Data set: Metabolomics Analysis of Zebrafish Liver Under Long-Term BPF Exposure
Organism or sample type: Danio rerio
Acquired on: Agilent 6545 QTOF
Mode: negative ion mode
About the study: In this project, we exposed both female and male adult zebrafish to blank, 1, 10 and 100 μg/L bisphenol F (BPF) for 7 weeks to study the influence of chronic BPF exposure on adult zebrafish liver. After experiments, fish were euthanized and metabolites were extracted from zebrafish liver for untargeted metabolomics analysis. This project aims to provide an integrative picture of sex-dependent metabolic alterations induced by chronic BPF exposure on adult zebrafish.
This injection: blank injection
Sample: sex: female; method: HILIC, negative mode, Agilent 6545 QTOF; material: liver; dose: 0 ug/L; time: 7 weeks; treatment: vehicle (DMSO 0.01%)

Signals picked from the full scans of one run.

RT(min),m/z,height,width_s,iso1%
0.68,88.989,9.6e2,18,-
0.68,249.976,6.2e2,27,-
0.69,166.055,2.4e3,27,-
0.71,104.000,2.2e3,22,-
0.71,208.936,8.4e2,18,-
0.71,292.892,4.7e2,14,-
0.74,310.903,5.1e2,16,-
0.76,94.982,2.4e4,70,-
0.78,169.099,6.0e2,16,-
0.79,172.959,3.7e3,18,-
0.79,474.843,1.4e3,15,33
0.79,135.946,6.5e2,16,-
0.79,154.948,5.8e2,16,-
0.79,343.064,4.8e2,15,-
0.81,414.877,1.3e3,16,36
0.81,232.926,8.0e2,16,-
0.82,336.900,3.7e3,17,-
0.82,396.866,1.0e3,16,28
0.82,335.902,8.9e2,16,-
0.82,338.898,5.9e2,16,-
0.84,82.955,5.8e2,20,-
0.86,170.998,7.7e2,20,-
0.86,258.922,6.3e2,17,-
0.87,74.991,6.1e2,42,-
0.89,683.296,5.3e3,4,36
0.91,509.333,1.3e5,5,21
0.91,507.315,2.5e3,5,29
0.91,495.315,9.0e2,5,-
0.92,865.505,9.5e4,5,44
0.92,525.326,1.2e3,6,-
0.92,489.277,1.1e3,6,-
0.92,485.134,4.9e2,21,-
0.92,499.150,4.7e2,20,-
0.94,311.170,9.5e3,6,18
0.94,325.185,8.9e3,5,18
0.94,265.149,6.4e3,5,11
0.94,279.164,5.7e3,6,15
0.94,339.201,5.2e3,6,19
0.94,747.517,2.1e3,5,42
0.94,298.943,1.8e3,6,-
0.94,773.534,1.8e3,5,42
0.94,590.388,1.6e3,6,-
0.94,357.207,8.6e2,6,-
0.94,309.173,6.5e2,9,-
0.94,771.518,6.4e2,4,-
0.96,473.284,8.1e3,7,24
0.96,321.175,6.1e3,6,18
0.96,297.154,3.2e3,6,14
0.96,497.295,1.4e3,6,30
0.96,362.237,1.2e3,6,-
0.96,591.391,1.2e3,6,29
0.96,434.237,1.0e3,5,-
0.96,386.237,6.8e2,5,-
0.96,535.283,6.7e2,7,-
0.96,383.354,6.3e2,6,-
0.96,408.221,6.3e2,6,-
0.96,381.338,6.1e2,6,-
0.96,388.254,4.9e2,4,-
0.97,834.529,1.0e4,6,38
0.97,605.406,6.8e3,6,31
0.97,499.309,1.3e3,6,-
0.97,909.549,1.2e3,7,51
0.97,229.055,1.1e3,5,-
0.97,337.312,8.6e2,7,-
0.97,355.322,7.4e2,6,-
0.97,719.466,7.3e2,5,-
0.97,369.980,6.8e2,6,-
0.97,355.265,6.5e2,5,-
0.97,911.561,5.8e2,5,-
0.97,357.281,4.7e2,5,-
0.97,369.337,4.6e2,5,-
0.99,327.235,1.7e5,6,16
0.99,281.250,9.4e4,7,13
0.99,283.265,5.6e4,7,14
0.99,248.974,4.3e4,27,-
0.99,301.219,3.9e4,6,15
0.99,883.535,3.4e4,5,36
0.99,881.519,2.0e4,5,38
0.99,329.249,1.6e4,6,19
0.99,513.290,1.5e4,6,23
0.99,303.234,6.8e3,6,19
0.99,806.498,4.8e3,7,38
0.99,309.281,2.6e3,7,-
0.99,857.517,2.2e3,7,47
0.99,305.249,1.7e3,7,-
0.99,307.265,1.6e3,7,-
0.99,331.264,1.5e3,6,-
0.99,808.509,1.5e3,8,33
0.99,879.502,1.4e3,6,46
0.99,907.533,9.9e2,5,-
0.99,832.513,7.3e2,7,67
0.99,869.520,5.9e2,8,-
0.99,905.517,5.2e2,4,-
0.99,459.347,5.2e2,4,-
0.99,277.147,5.0e2,7,-
1.01,279.234,6.7e4,7,13
1.01,429.374,9.5e3,5,25
1.01,855.503,4.3e3,7,49
1.01,309.223,3.6e3,5,19
1.01,277.218,2.9e3,8,18
